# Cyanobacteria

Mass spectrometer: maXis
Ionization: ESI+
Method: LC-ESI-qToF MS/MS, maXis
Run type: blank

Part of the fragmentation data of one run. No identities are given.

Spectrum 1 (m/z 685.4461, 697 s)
683.435	100
158.964	19
520.571	13
125.110	12
226.951	11
262.946	11
682.440	11
608.881	10
362.961	10
660.869	9

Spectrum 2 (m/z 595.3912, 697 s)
226.950	100
268.295	50
592.649	49
254.287	45
507.576	43
284.290	38
593.344	38
525.286	37
492.554	37
158.963	34

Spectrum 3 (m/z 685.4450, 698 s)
685.437	100
683.436	31
226.955	10
430.909	6
243.943	4
158.963	3
379.923	3
598.580	3
650.936	3
91.114	3

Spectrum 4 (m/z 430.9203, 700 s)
226.952	100
429.316	19
158.965	11
429.249	8
362.930	7
227.954	5
294.943	5
429.161	5
252.871	5
397.240	4

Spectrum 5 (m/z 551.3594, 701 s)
508.541	100
551.356	76
254.279	47
464.514	44
506.567	36
226.949	33
197.975	26
493.549	26
482.279	25
243.942	24

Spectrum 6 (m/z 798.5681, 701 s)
136.112	100
226.951	33
362.922	20
137.116	15
498.903	10
734.784	9
796.529	9
441.306	9
300.956	8
401.934	8

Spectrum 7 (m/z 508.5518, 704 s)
508.545	100
256.263	6
284.294	5
442.301	3
158.968	2
466.526	1
226.954	1
257.267	1
505.516	1
471.111	1

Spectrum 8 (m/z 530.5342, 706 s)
530.527	100
226.952	18
528.551	17
158.965	9
362.926	7
527.326	6
140.143	6
366.134	5
320.166	4
496.838	4

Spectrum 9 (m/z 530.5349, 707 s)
528.552	100
226.951	95
158.964	47
419.235	27
366.126	24
486.275	20
145.079	18
453.292	17
527.305	17
447.224	16

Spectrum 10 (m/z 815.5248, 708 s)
150.128	100
226.950	30
265.958	15
256.960	13
416.924	11
385.241	11
302.985	11
45.899	10
311.293	10
283.264	10

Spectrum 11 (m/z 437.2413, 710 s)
437.235	100
435.226	15
300.962	10
434.264	9
397.020	8
406.205	7
115.074	7
372.236	7
233.910	7
184.888	6

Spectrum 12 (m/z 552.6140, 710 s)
508.544	100
550.627	62
509.546	41
254.284	11
284.291	11
492.545	10
108.077	9
493.552	9
481.263	9
345.826	8

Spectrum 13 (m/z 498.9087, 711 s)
226.950	100
158.964	26
496.545	18
362.924	18
455.313	15
497.318	9
227.963	8
294.941	8
496.342	8
457.319	7

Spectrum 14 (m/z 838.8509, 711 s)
226.951	100
566.886	42
702.878	40
430.917	35
158.963	28
227.953	22
362.924	18
200.954	16
770.856	16
567.888	16

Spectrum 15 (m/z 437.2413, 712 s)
437.235	100
184.892	20
434.753	14
371.161	13
300.968	11
435.341	11
232.977	10
236.985	10
253.272	10
434.409	9

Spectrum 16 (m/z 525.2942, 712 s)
525.290	100
522.594	49
523.599	31
455.318	18
282.314	15
283.270	12
284.296	11
456.313	10
270.987	10
226.949	10

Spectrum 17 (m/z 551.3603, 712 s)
508.544	100
551.356	90
509.547	44
481.264	23
256.265	18
254.280	17
265.962	15
240.271	15
510.547	14
492.554	13

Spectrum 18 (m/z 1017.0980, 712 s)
508.543	100
509.544	35
226.949	19
265.962	12
741.867	11
667.155	10
770.849	10
673.895	8
291.132	8
605.913	7

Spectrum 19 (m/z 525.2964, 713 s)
522.596	100
523.570	64
523.598	64
282.315	45
456.301	34
523.302	29
184.889	27
455.320	27
522.304	25
388.848	24

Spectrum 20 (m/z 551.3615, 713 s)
508.543	100
509.548	30
282.315	13
481.262	9
298.306	8
228.232	8
464.512	7
240.267	7
510.546	6
492.548	5

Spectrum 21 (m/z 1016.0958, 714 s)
508.543	100
509.546	75
226.952	16
741.871	13
471.109	11
294.951	10
746.871	8
265.959	8
817.009	8
401.984	8

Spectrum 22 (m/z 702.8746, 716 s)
226.951	100
430.911	58
158.964	20
498.897	16
362.925	16
566.891	14
634.860	10
294.937	9
437.246	8
699.730	8

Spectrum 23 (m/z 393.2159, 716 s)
391.286	100
212.150	87
121.004	85
391.161	80
269.263	78
326.059	78
301.376	76
319.185	76
355.230	76
188.031	74

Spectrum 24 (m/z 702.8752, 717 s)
226.949	100
430.913	73
158.962	41
498.903	28
566.887	27
362.925	24
430.956	16
431.916	15
641.547	13
676.796	13

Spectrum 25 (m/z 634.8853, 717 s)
362.926	100
430.910	97
226.950	89
158.963	58
130.161	39
498.903	21
431.916	18
311.294	17
595.493	16
566.895	15

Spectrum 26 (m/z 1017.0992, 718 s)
508.544	100
509.547	29
226.954	14
510.550	9
441.317	5
447.909	5
158.964	5
265.964	4
362.927	4
339.101	3

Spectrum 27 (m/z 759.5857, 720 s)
647.443	100
648.451	36
535.321	35
757.029	27
756.531	22
226.950	21
430.917	18
755.442	17
649.454	16
362.927	16

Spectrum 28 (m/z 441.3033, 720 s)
438.236	100
439.246	76
304.972	60
305.181	56
305.999	53
371.159	48
420.212	48
220.970	47
275.104	46
393.139	45

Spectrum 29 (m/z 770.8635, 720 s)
226.950	100
430.912	28
498.902	27
158.961	26
702.853	20
566.887	20
351.149	11
243.943	11
511.375	10
634.878	10

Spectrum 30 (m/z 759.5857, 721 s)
759.576	100
647.446	26
535.323	7
756.529	7
648.452	5
755.465	5
649.456	5
757.531	4
757.027	4
566.881	3

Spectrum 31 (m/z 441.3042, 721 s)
441.299	100
371.159	13
438.232	12
372.165	10
342.976	8
375.249	7
169.000	7
288.158	7
389.177	6
439.245	6

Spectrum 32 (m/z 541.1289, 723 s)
541.121	100
538.594	46
539.603	29
270.979	16
337.149	15
150.135	15
282.316	15
493.550	13
122.099	13
240.272	12

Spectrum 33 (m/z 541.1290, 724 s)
541.122	100
539.592	57
538.583	47
492.550	21
254.281	17
150.135	16
539.323	16
538.813	14
362.037	13
329.960	12

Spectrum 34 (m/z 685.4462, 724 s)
683.432	100
685.437	72
226.954	19
683.614	13
447.927	12
650.626	12
682.698	12
683.516	12
201.087	11
129.987	11

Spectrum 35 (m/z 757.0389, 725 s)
757.040	100
226.949	87
648.452	70
755.455	66
243.939	56
647.449	53
298.991	43
181.086	40
430.915	40
755.140	40

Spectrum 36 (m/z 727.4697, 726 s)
727.461	100
685.433	51
725.435	19
686.441	15
430.919	13
226.948	12
158.963	12
695.468	12
488.886	11
447.902	11

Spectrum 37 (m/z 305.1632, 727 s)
305.159	100
303.144	5
303.107	3
283.052	2
257.115	2
302.168	1
108.964	1
197.113	1
199.166	1
291.726	1

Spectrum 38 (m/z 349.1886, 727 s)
349.184	100
347.129	10
218.171	6
281.259	6
305.167	6
347.156	5
305.244	4
331.149	4
289.177	4

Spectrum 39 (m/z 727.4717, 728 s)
685.434	100
226.953	85
686.439	46
687.438	28
150.129	25
430.915	23
531.349	22
158.968	21
305.894	21
725.439	21

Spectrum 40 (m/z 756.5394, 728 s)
226.951	100
362.920	96
753.495	84
158.965	60
647.452	43
622.891	42
754.524	41
150.129	39
325.078	39
265.963	38

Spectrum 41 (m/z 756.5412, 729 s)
226.950	100
158.966	67
754.497	37
608.457	37
403.273	36
325.058	33
622.974	33
737.944	33
709.384	32
722.456	32

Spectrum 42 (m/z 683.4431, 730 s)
226.951	100
158.961	33
618.578	30
379.914	26
190.992	24
548.920	24
243.950	22
189.140	21
664.330	21
173.075	21

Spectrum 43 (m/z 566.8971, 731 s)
226.951	100
430.915	67
362.923	61
158.963	38
294.939	34
564.605	24
282.311	20
227.952	19
565.365	15
522.555	15

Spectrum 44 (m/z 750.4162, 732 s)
709.378	100
711.378	72
710.381	66
712.383	31
747.846	24
226.949	22
747.523	15
430.905	13
265.958	12
447.904	12

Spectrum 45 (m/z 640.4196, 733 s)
640.411	100
136.110	85
284.277	74
226.950	71
573.941	51
364.938	45
130.168	43
449.907	43
505.944	42
395.245	41

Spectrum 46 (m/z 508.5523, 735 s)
256.263	100
441.301	81
284.293	68
506.524	59
257.269	57
505.511	50
437.231	36
492.543	35
442.293	33
282.315	28

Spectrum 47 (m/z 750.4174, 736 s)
709.378	100
711.380	53
710.382	51
712.381	20
713.386	5
693.346	5
694.351	3
695.347	2
226.949	2

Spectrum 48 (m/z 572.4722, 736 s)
569.309	100
530.524	65
498.391	43
570.320	38
226.950	38
464.524	30
158.965	28
430.948	24
243.938	24
492.804	23

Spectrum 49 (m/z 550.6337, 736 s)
481.265	100
508.544	92
226.955	88
464.516	85
509.544	70
492.550	67
284.293	63
465.517	56
285.099	54
311.352	54

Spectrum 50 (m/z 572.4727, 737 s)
569.316	100
498.393	92
226.949	53
569.590	48
184.887	47
570.322	40
320.181	36
443.315	34
380.790	32
437.172	32

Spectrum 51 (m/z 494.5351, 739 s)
494.532	100
226.951	38
158.964	33
455.315	16
254.285	15
492.284	15
273.305	14
270.285	13
193.091	13
226.253	12

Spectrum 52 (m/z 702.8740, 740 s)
226.950	100
430.915	49
158.963	32
498.904	28
566.890	26
345.159	19
401.223	16
289.097	13
294.936	11
362.927	10

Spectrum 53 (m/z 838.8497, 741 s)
226.951	100
702.866	37
566.889	35
158.966	20
634.879	18
770.842	14
498.896	13
772.487	11
430.915	10
362.923	10

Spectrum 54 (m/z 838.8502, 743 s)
226.950	100
566.888	29
702.865	24
430.909	21
158.962	21
498.905	17
634.865	12
771.498	12
243.941	11
173.078	10

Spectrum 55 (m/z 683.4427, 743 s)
681.418	100
430.911	48
150.125	39
158.961	34
362.925	34
466.813	31
122.098	29
167.011	25
189.088	24
297.280	24

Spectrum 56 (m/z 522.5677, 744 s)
522.562	100
520.334	16
184.887	14
520.538	14
268.298	12
488.833	11
233.129	11
270.278	11
254.285	9
385.003	9

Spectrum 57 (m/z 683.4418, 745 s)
681.415	100
158.962	72
613.357	68
325.074	64
381.135	55
226.949	41
383.135	39
303.131	39
681.356	38
327.105	32

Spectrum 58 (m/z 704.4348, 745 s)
430.913	100
704.426	85
226.950	83
158.963	57
362.927	44
345.160	42
289.097	35
566.890	31
498.901	23
294.939	21

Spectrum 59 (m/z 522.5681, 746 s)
522.560	100
270.276	21
520.439	16
455.306	14
141.016	11
226.252	11
520.362	11
280.964	10
226.947	10
284.297	10

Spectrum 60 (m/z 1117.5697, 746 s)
471.104	100
473.101	68
472.108	33
474.102	28
226.952	18
475.099	12
158.962	12
172.117	12
362.926	9
845.831	8

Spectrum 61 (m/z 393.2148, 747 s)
393.209	100
391.205	8
251.054	7
322.284	7
106.949	6
390.187	6
265.966	6
158.959	6
391.274	6
287.150	5

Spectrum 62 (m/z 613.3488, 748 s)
611.430	100
226.949	66
576.373	53
255.231	51
545.835	49
158.963	48
302.996	48
107.970	47
582.390	46
447.928	44

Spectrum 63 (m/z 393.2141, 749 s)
393.213	100
391.197	14
391.258	11
226.952	10
266.288	9
218.123	8
180.215	8
116.057	7
325.228	7
390.357	7

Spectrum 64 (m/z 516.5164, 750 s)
516.510	100
226.952	88
243.942	59
158.962	26
311.933	24
362.928	22
379.910	21
242.924	20
514.535	20
447.903	12

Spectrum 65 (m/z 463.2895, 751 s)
463.292	100
226.949	53
393.210	45
107.970	25
227.965	24
415.251	24
186.085	23
461.256	23
330.256	22
362.930	22

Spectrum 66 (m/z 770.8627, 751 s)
226.954	100
430.920	62
566.901	57
498.909	54
158.966	47
634.883	31
362.934	28
702.876	20
568.896	18
294.942	16

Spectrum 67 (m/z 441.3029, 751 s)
441.305	100
439.249	16
371.169	13
439.295	12
189.015	9
290.152	8
150.137	8
302.896	7
372.987	6
243.948	6
